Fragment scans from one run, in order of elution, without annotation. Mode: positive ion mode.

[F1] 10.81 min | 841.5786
87.0460 100
99.0828 59
184.0744 91
200.1213 40
475.2898 58
533.3330 65
591.3691 51
649.4149 100
662.5831 65
707.4587 53
708.4641 35
765.4931 37
786.5894 57
787.5776 39
820.5355 63
821.0668 40
821.5592 56
823.5407 43
841.5773 49

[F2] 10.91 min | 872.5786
87.0459 2
115.0788 1
184.0717 2
200.1238 2
203.1287 1
206.1411 1
261.1692 1
341.1917 1
417.2423 3
475.2921 2
533.3223 2
534.3405 1
591.3651 3
592.3798 1
649.4147 3
707.4596 3
708.4610 1
765.4974 2
823.5447 1
824.5520 1
849.5737 2
870.0936 1
870.6027 2
872.5760 100

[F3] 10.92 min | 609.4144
280.2656 5
282.2788 5
282.3122 6
310.3097 7
327.3318 4
563.5552 9
606.4254 4
607.5281 6
609.4122 100

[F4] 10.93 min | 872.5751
87.0459 2
115.0768 1
117.0839 1
157.1248 1
175.1291 1
184.0755 1
200.1263 1
229.1402 1
287.1826 1
359.2044 1
417.2496 3
475.2871 4
531.3262 1
533.3323 3
534.3401 1
591.3733 3
649.4128 3
650.4167 1
707.4543 3
708.4589 1
765.4970 2
766.5065 1
823.5381 1
824.5353 1
849.5750 1
850.0663 2
850.5709 1
870.0949 1
870.6046 1
872.5749 100

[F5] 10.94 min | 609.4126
117.0888 4
261.1331 3
282.2809 3
282.3199 9
331.2118 3
563.3750 3
607.5284 6
609.4114 100

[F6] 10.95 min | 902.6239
117.0911 2
157.1067 2
184.0774 3
186.1221 2
233.1717 2
389.2535 2
447.2932 2
505.3404 2
621.4218 2
679.4557 3
680.4613 2
737.5059 3
795.5372 2
853.5827 2
872.5786 2
873.0761 3
902.6246 100

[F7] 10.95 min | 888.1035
117.0937 3
157.1030 2
175.1361 3
184.0797 2
186.1249 3
389.2583 3
447.2918 3
475.2778 2
505.3381 4
561.3579 2
563.3706 3
621.4196 3
679.4473 2
737.5079 3
738.4960 2
765.4967 2
795.5454 2
853.5922 2
886.5716 2
888.1015 100

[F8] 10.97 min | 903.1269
184.0744 2
563.3771 4
621.4151 2
679.4523 2
737.5020 3
873.0561 2
901.5493 2
901.6252 6
903.1243 100

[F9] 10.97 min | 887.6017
99.0823 3
117.0907 7
157.1042 2
157.1231 3
175.1389 2
186.1256 2
233.1760 2
389.2529 4
447.2862 6
505.3358 5
563.3736 3
591.3748 2
621.4197 2
679.4616 6
737.5168 3
795.5427 2
885.5977 3
887.6000 100

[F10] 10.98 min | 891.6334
99.0807 4
115.0770 4
117.0943 6
157.1045 6
175.1337 6
184.0722 4
186.1261 4
233.1766 4
389.2543 9
447.2968 7
505.3443 6
563.3722 9
679.4610 7
737.5135 3
795.5462 5
853.5987 3
854.5814 3
887.6021 51
888.1000 100
888.6019 77
889.1022 28
889.6057 9
890.1060 5

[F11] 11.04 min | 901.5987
87.0459 4
115.0744 2
117.0915 3
157.1025 3
157.1231 3
184.0750 10
233.1786 3
258.1625 3
389.2515 3
417.2467 4
475.2782 3
563.3796 3
899.1175 5
901.5967 100

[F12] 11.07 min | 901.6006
87.0453 2
117.0926 1
157.1228 2
184.0787 1
200.1197 1
258.1620 2
475.2808 2
533.3123 2
591.3725 2
592.3744 2
649.4282 2
707.4510 2
708.4642 1
765.5030 2
766.5063 1
823.5323 1
878.5904 1
881.5941 2
882.5768 1
899.1143 2
899.6276 2
901.5974 100

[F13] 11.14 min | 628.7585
585.5391 3
621.4141 3
625.2953 3
625.3876 3
628.7607 100

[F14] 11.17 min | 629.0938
447.2943 3
467.3147 4
525.3545 2
621.4163 2
629.0964 100

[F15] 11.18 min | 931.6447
157.1226 2
844.0377 2
931.6434 100

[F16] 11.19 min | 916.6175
115.0763 3
175.1342 3
447.3116 4
621.4080 2
765.4895 3
916.6223 100

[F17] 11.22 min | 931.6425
99.0833 2
117.0936 2
157.1219 3
175.1350 2
505.3405 2
564.3829 2
591.3564 2
621.4188 2
649.4146 2
765.4954 2
931.6416 100

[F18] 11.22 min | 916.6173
186.1230 7
505.3378 6
563.3828 7
621.4244 6
679.4606 10
795.5343 6
916.6186 100

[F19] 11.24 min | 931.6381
99.0794 2
186.1226 1
200.1232 2
417.2325 1
475.2932 4
591.3635 2
649.4225 1
707.4556 2
765.4990 2
823.5479 2
907.6228 2
928.6360 2
929.6590 2
931.6299 100

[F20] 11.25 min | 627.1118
438.2898 5
447.2903 5
542.0071 7
612.7448 5
623.0430 8
623.3779 11
624.0356 100
624.3740 21
625.0408 15
625.2935 7
625.3741 8
625.4990 5

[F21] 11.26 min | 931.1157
99.0803 1
117.0935 1
157.1233 1
229.1417 1
417.2461 2
475.2875 2
505.3535 1
533.3286 1
534.3513 1
591.3766 2
592.3687 1
649.4163 2
707.4459 3
708.4553 1
765.5057 1
766.5168 1
823.5149 1
908.1180 1
928.1325 1
928.6470 2
929.1336 1
931.1205 100

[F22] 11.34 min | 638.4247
438.2901 6
447.2905 5
467.8088 5
622.7565 7
623.0983 7
638.4257 100

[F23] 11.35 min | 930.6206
175.1311 2
417.2563 2
475.2953 4
523.4762 2
533.3306 4
591.3738 3
707.4727 2
823.5542 2
881.5758 2
928.1397 2
928.6420 2
930.6185 100

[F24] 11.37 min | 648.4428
264.2773 4
648.4410 100

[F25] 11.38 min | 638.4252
313.1967 4
467.3095 3
482.5349 4
622.7592 5
623.0881 3
638.4272 100

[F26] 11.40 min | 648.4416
157.1035 2
264.2707 5
371.2402 2
409.2673 3
438.2977 2
496.3262 2
563.3802 2
648.4415 100

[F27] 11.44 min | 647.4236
264.2683 8
380.2455 4
389.2526 4
390.2612 4
467.3062 5
505.3448 4
632.0917 4
632.4244 5
647.4264 100

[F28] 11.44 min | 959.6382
157.1240 2
341.1923 2
475.2777 4
533.3276 3
591.3710 2
707.4593 3
765.4939 3
823.5456 2
824.5362 2
957.1665 4
959.6373 100

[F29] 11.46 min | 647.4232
264.2686 4
389.2570 3
438.2898 5
447.2892 3
467.2954 5
505.3245 3
563.3774 4
632.0911 8
632.4211 8
632.7546 6
647.4258 100

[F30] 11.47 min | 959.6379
117.0920 3
417.2474 4
475.2904 2
533.3265 2
591.3632 2
649.4125 3
707.4523 3
823.5226 2
824.5498 2
937.1428 2
939.6287 2
957.1729 2
957.6498 4
959.6384 100

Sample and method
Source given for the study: food metagenome
Instrument: maXis
This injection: setting: solid material, frozen; method: C18 reverse phase UHPLC, ESI positive, Bruker maXis impact HD; material: Tuna_canned_water_pack; extract: ethanol-water (19:1)
Study: GFOP - Food - Beverage - Data set 1
